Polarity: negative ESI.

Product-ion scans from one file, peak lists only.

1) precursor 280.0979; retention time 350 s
(280.0980 1000)

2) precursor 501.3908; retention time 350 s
(159.1138 544); (201.1243 145); (396.3126 95); (441.3698 1000); (501.3913 681)

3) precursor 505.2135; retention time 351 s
(477.2193 64); (505.2139 1000)

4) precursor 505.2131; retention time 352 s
(505.2131 1000)

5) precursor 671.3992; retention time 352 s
(61.9881 1000); (608.4030 44); (671.3954 300)

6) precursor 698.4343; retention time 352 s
(698.4344 1000)

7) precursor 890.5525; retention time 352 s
(890.5522 1000)

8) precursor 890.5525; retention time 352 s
(96.9601 115); (265.1481 1000); (890.5544 116)

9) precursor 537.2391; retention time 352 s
(537.2391 1000)

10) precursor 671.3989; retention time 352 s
(61.9880 1000)

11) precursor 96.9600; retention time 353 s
(89.0242 125); (96.9600 1000)

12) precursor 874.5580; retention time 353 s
(96.9600 109); (265.1479 1000); (874.5586 93)

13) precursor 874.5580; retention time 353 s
(96.9602 127); (265.1479 1000); (874.5589 96)

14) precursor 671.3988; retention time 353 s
(61.9881 1000)

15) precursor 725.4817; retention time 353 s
(654.4084 1000); (655.4113 362); (656.4141 81)

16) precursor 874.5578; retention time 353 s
(96.9602 1000); (265.1481 887)

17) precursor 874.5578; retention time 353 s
(96.9602 1000); (265.1481 955)

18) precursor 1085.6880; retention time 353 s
(279.2332 507); (476.2788 1000)

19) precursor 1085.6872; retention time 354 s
(315.2538 1000); (316.2570 201); (1085.6873 827)

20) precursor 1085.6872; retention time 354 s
(279.2331 1000); (476.2785 798)

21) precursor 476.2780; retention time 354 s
(476.2780 1000)

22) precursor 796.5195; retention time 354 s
(476.2783 1000); (477.2816 253); (478.2837 44); (796.5196 221)

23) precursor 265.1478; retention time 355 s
(265.1478 1000)

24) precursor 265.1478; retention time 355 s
(96.9601 258); (265.1481 1000)

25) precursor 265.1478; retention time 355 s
(96.9601 252); (265.1479 1000)

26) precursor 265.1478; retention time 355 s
(96.9601 252); (265.1481 1000)

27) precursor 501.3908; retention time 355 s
(159.1140 1000); (201.1245 120); (441.3697 842)

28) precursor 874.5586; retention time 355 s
(96.9602 117); (265.1481 1000); (874.5596 68)

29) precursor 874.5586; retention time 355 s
(96.9602 121); (265.1481 1000); (874.5590 108)

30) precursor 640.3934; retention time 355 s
(594.3881 1000)

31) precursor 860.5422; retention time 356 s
(96.9601 120); (265.1482 1000); (860.5433 91)

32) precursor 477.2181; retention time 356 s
(116.0509 14); (158.0978 9); (186.0921 8); (279.2330 6); (280.2370 25); (290.1183 7); (433.1557 7); (477.2185 1000)

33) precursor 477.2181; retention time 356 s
(434.1620 28); (477.2189 1000)

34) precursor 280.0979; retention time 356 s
(228.1031 433); (280.0980 1000)

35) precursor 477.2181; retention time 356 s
(228.1030 45); (280.0978 108); (281.1010 19); (477.2181 1000)

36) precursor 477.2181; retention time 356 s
(116.0506 102); (158.0977 47); (433.1537 47); (477.2185 1000)

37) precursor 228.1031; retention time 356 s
(228.1031 1000)

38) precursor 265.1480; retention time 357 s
(96.9602 258); (265.1483 1000)

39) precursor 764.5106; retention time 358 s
(96.9602 94); (265.1482 1000); (764.5139 91)

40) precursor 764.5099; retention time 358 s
(96.9601 89); (265.1479 1000); (764.5126 100)

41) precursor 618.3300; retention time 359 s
(179.1193 109); (618.3303 1000)

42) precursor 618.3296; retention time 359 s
(271.2278 47); (498.3548 1000); (499.3579 292); (500.3606 48); (618.3297 97)

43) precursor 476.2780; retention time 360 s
(476.2779 1000)

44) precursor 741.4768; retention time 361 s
(741.4771 1000)

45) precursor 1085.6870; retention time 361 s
(445.1555 1000); (446.1588 355); (1085.6871 788)

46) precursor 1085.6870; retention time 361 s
(279.2329 590); (476.2780 1000)

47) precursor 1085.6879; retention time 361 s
(279.2333 379); (476.2788 1000)

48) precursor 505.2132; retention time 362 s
(239.0672 136); (505.2132 1000)

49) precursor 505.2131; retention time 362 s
(311.0828 243); (505.2114 1000)

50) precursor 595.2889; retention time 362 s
(595.2888 1000)

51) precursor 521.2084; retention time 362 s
(521.2087 1000)

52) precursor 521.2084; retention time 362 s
(78.9590 467); (152.9959 1000); (521.2018 596)

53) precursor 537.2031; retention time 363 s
(346.1817 131); (537.2014 1000)

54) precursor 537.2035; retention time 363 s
(346.1818 75); (423.1350 123); (504.2057 73); (537.2019 1000)

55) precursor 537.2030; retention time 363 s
(504.3094 506); (505.3131 170); (537.2031 1000)

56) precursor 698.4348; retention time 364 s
(698.4346 1000)

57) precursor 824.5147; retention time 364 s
(658.3972 918); (659.4002 351); (660.3935 338); (661.3963 118); (824.5149 1000)

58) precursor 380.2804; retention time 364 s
(380.2805 1000)

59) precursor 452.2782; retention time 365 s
(255.2332 1000); (452.2782 560)

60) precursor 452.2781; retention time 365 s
(452.2782 1000)

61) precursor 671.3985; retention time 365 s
(61.9880 1000)

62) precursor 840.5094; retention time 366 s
(96.0091 30); (113.0358 45); (270.2190 45); (296.1983 107); (297.2186 34); (424.2569 68); (722.4838 57); (822.5018 33); (840.5107 1000)

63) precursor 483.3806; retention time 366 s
(483.3806 1000)

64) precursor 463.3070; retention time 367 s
(463.3070 1000)

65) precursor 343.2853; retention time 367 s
(59.0135 278); (343.2856 1000)

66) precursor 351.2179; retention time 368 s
(351.2179 1000)

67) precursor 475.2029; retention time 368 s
(363.1147 20); (459.1718 19); (460.1800 27); (475.2036 1000)

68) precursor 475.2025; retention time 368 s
(475.2026 1000)

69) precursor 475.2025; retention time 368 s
(432.1471 26); (460.1786 39); (475.2033 1000)

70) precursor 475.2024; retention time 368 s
(116.0506 65); (316.1342 40); (335.1193 44); (363.1140 113); (389.1292 40); (415.1815 53); (459.1711 49); (475.2027 1000)

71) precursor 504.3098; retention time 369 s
(504.3098 1000)

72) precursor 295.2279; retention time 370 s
(112.9856 24); (295.2279 1000)

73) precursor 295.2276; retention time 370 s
(183.1028 139); (295.2280 1000)

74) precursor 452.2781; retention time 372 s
(452.2780 1000)

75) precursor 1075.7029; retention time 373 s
(255.2329 466); (452.2785 1000)

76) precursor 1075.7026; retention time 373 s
(1075.7025 1000)

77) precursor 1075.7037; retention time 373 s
(196.0381 41); (255.2334 485); (452.2790 1000); (1075.7070 135)

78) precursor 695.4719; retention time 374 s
(183.1142 102); (353.2197 228); (651.4459 1000); (695.4733 191)

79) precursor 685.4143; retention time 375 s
(61.9881 1000); (685.4146 281)

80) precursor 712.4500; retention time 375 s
(323.2090 85); (341.2195 380); (497.3713 176); (622.4190 1000)

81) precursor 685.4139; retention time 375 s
(61.9881 1000); (685.4146 272)

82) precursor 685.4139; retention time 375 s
(61.9880 1000); (685.4147 249)

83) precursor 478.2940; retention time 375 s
(281.2488 1000); (478.2940 609)

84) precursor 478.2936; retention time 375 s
(281.2485 1000); (478.2936 572)

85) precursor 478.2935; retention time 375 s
(478.2936 1000)

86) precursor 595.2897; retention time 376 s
(595.2894 1000)

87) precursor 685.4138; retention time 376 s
(61.9881 1000)

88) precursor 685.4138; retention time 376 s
(61.9881 1000)

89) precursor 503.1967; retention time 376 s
(434.1274 364); (503.1978 1000)

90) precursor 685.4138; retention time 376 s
(61.9880 1000)

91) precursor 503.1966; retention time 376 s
(503.1968 1000)

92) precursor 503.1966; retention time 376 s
(311.0829 200); (434.1271 496); (503.1974 1000)

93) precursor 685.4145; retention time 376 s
(61.9881 1000); (685.4153 269)

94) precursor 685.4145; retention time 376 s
(61.9881 1000); (622.4191 42); (685.4153 301)

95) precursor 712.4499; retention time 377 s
(712.4503 1000)

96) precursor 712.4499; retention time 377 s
(88.0403 237); (89.0244 198); (622.4189 1000)

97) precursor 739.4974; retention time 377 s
(540.3295 155); (739.4974 1000)

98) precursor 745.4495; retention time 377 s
(59.0135 57); (89.0244 69); (616.4079 55); (622.4202 64); (745.4495 1000)

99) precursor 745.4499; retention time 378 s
(89.0243 80); (622.4191 119); (745.4498 1000)

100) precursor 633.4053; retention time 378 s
(59.0135 42); (71.0136 42); (89.0243 39); (101.0243 35); (633.4061 1000)
